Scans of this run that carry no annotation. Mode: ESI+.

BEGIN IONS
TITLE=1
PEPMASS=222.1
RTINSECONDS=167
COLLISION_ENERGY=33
83.9 9
99.0 3
109.0 2
118.4 6
119.1 4
125.1 3
126.9 4
139.1 4
145.2 3
147.0 4
148.6 5
151.1 5
152.9 4
159.2 3
163.0 10
165.1 15
166.2 3
170.1 4
175.0 14
176.2 15
177.1 9
178.2 17
179.3 9
185.3 5
186.9 6
189.2 7
190.1 5
193.1 6
194.2 15
203.1 54
204.1 100
205.0 46
206.4 8
207.2 14
207.9 5
209.0 4
END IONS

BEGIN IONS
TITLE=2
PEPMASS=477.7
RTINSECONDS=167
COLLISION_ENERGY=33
149.1 50
199.6 16
200.2 32
202.2 27
277.4 25
278.3 54
279.2 100
295.0 35
296.0 72
297.2 26
298.2 37
313.1 14
314.2 20
315.3 30
335.1 54
352.2 14
376.2 14
402.1 14
404.2 31
406.1 83
412.7 39
413.5 20
430.3 15
431.5 42
432.5 17
433.3 68
434.4 25
435.3 16
445.2 47
446.0 35
451.5 16
458.2 47
459.3 96
460.4 41
461.3 18
467.9 17
END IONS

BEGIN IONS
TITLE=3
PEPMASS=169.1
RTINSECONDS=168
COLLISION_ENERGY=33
122.1 2
123.1 2
137.0 3
140.2 2
141.0 18
150.0 44
151.0 100
152.0 51
END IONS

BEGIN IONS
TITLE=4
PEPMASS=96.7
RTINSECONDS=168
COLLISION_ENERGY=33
95.9 84
96.9 100
END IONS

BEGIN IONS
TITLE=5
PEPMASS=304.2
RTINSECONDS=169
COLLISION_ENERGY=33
111.0 1
199.1 20
271.1 1
285.3 3
286.2 10
286.9 100
END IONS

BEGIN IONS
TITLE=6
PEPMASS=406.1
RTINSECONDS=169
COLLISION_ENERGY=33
119.0 2
133.1 3
173.2 7
175.1 100
191.2 2
193.2 1
208.9 2
227.2 12
244.0 25
245.1 3
318.0 1
353.2 22
359.3 2
361.5 2
362.3 1
371.3 1
374.2 35
375.3 5
387.2 3
388.1 5
388.8 4
END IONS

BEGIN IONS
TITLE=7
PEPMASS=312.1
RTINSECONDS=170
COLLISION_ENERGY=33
133.0 2
145.0 1
163.0 7
259.0 2
293.3 2
294.9 100
END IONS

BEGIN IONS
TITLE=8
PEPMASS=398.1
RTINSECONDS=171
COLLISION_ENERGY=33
127.0 1
145.0 1
163.0 4
183.0 1
201.0 5
213.0 1
216.9 3
219.0 4
231.1 3
241.1 5
249.1 1
258.4 3
259.1 23
277.1 6
295.0 100
312.2 1
313.0 13
351.0 3
362.9 3
379.3 1
END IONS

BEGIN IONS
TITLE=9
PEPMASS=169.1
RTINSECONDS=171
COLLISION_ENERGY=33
108.9 1
122.0 3
123.0 4
136.2 1
137.0 5
140.2 4
141.1 23
149.9 44
151.0 100
152.0 37
END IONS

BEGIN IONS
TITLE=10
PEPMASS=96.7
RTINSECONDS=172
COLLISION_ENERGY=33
95.9 88
96.8 100
END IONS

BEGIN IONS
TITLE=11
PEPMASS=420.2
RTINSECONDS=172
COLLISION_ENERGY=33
127.1 4
129.0 1
133.0 6
145.0 9
149.9 1
157.1 3
159.1 1
161.0 2
163.0 8
171.1 2
174.7 4
187.0 5
199.1 3
205.1 12
217.1 13
222.9 6
235.2 5
240.9 13
253.0 17
259.0 46
270.3 2
271.0 18
276.9 16
288.0 4
295.1 100
384.6 2
385.2 2
402.4 3
403.1 3
END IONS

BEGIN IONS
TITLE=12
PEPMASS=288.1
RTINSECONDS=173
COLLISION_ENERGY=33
96.9 1
157.0 1
160.9 7
163.0 1
171.2 2
175.2 1
180.1 7
199.1 3
217.0 9
235.0 16
251.9 9
253.0 81
269.3 2
270.7 100
END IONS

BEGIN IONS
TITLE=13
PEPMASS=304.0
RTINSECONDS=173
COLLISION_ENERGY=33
111.0 2
199.1 19
271.1 2
272.0 1
285.3 3
286.0 4
286.8 100
END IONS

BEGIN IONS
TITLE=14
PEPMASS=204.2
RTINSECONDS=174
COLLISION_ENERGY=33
169.1 2
185.0 5
186.2 16
187.0 100
END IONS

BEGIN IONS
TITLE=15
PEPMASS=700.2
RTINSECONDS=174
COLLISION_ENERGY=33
204.9 7
217.0 2
235.0 100
239.2 1
263.2 2
271.0 7
279.3 1
291.2 11
309.3 2
311.3 2
323.3 19
341.2 80
358.6 10
359.2 5
406.4 1
518.9 1
519.8 5
520.5 12
538.3 1
END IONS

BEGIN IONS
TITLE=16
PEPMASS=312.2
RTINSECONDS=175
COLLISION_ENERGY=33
145.0 2
163.0 9
259.2 1
293.5 2
294.4 23
295.1 100
END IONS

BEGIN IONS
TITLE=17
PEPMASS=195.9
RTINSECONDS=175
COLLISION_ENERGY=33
163.1 15
163.9 100
167.0 1
177.1 6
178.1 5
179.2 4
181.7 4
END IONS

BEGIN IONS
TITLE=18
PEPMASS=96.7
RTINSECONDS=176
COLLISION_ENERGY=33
95.9 84
96.8 100
END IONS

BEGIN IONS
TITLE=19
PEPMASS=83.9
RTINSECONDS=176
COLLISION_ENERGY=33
55.0 1
83.9 100
END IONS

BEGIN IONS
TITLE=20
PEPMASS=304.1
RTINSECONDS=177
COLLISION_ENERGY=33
111.1 2
198.6 2
199.2 15
276.0 1
285.2 4
286.8 100
END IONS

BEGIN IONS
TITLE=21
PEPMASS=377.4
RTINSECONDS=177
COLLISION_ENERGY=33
243.1 100
244.2 13
334.2 1
344.8 1
359.2 18
360.3 3
END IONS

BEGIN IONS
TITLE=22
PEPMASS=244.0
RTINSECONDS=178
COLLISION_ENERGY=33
198.0 100
226.9 10
END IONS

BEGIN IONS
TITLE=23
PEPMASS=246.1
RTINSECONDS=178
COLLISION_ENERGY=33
198.1 2
199.1 11
200.1 100
201.1 7
228.0 2
228.9 12
230.0 1
END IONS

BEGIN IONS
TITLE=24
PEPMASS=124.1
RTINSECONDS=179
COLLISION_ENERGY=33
67.9 1
78.9 1
80.9 1
95.9 3
105.9 8
106.9 3
124.0 100
END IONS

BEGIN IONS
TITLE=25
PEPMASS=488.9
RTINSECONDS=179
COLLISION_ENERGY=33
198.0 19
199.2 3
200.1 15
227.0 2
229.0 1
244.1 100
245.2 18
246.0 79
END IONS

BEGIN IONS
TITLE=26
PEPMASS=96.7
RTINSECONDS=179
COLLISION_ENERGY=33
69.0 1
96.9 100
END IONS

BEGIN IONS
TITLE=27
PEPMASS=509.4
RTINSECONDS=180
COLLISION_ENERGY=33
213.2 2
245.2 2
255.2 1
266.1 2
301.3 1
303.2 2
329.1 7
330.3 2
347.2 58
348.4 9
389.4 4
473.3 2
491.4 100
492.4 24
END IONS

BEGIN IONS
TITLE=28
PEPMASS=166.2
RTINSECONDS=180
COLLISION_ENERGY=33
119.9 100
121.0 2
122.9 2
133.0 3
134.1 1
135.0 1
138.2 1
147.2 1
148.1 2
149.0 6
END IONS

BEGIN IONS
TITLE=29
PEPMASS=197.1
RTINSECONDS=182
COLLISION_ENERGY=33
150.1 5
151.1 6
163.8 2
178.0 84
179.0 100
180.0 3
END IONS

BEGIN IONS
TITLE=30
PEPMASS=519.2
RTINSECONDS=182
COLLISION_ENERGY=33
166.2 1
172.0 1
204.1 29
329.4 8
339.4 1
357.1 100
487.2 8
501.3 2
END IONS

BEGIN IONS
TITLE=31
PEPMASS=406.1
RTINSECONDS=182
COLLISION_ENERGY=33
133.1 1
151.0 4
167.2 5
173.1 2
191.3 3
209.1 100
227.1 35
361.7 1
373.6 4
374.3 26
375.3 4
388.4 2
389.1 5
END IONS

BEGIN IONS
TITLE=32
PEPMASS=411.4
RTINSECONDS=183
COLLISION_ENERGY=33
175.0 9
185.0 12
185.8 2
201.1 28
203.1 88
204.1 5
231.2 12
232.3 2
233.4 4
249.2 57
250.4 5
257.3 2
288.2 2
291.3 10
321.2 4
327.2 57
328.3 10
329.3 3
338.6 2
340.0 2
351.5 9
352.4 2
353.4 8
355.3 100
356.3 11
366.4 3
369.0 2
375.2 3
378.3 5
379.9 5
382.0 3
384.6 2
392.3 3
393.3 72
394.3 14
398.2 3
END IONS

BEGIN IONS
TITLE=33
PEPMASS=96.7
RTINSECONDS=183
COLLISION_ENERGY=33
68.9 1
96.9 100
END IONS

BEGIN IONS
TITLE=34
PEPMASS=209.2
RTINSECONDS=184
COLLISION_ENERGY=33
82.9 7
97.0 2
106.9 3
109.0 9
110.9 2
121.0 3
123.2 4
125.2 2
133.0 6
134.0 4
135.1 2
136.2 1
149.1 4
151.1 87
152.1 4
153.0 4
163.1 3
164.1 3
165.1 1
167.2 100
168.2 8
173.1 7
175.8 2
177.0 2
181.0 1
190.1 4
191.0 22
192.1 4
END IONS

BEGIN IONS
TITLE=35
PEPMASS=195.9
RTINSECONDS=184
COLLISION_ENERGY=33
163.2 16
163.9 100
177.1 6
178.1 9
179.1 3
181.7 5
END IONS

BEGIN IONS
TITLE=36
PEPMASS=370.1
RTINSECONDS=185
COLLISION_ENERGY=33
159.1 4
177.0 16
317.5 1
327.7 1
335.2 100
352.1 8
353.0 39
END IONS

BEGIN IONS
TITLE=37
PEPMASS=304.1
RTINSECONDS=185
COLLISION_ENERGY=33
110.8 2
199.0 21
285.4 3
286.2 10
286.9 100
END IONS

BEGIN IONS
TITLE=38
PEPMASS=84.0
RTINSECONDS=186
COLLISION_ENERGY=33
67.9 1
83.8 100
END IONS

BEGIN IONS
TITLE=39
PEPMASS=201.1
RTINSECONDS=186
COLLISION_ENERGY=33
71.9 3
154.1 3
169.0 1
183.0 4
184.1 100
END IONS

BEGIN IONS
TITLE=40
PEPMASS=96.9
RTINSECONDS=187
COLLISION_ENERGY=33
69.0 1
96.8 100
END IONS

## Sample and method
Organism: Nicotiana tabacum
Sample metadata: method: LC-MS positive ion mode, Thermo LTQ; strain: White Burley; material: leaf
Dataset: M-CMV infected Nicotiana tabacum
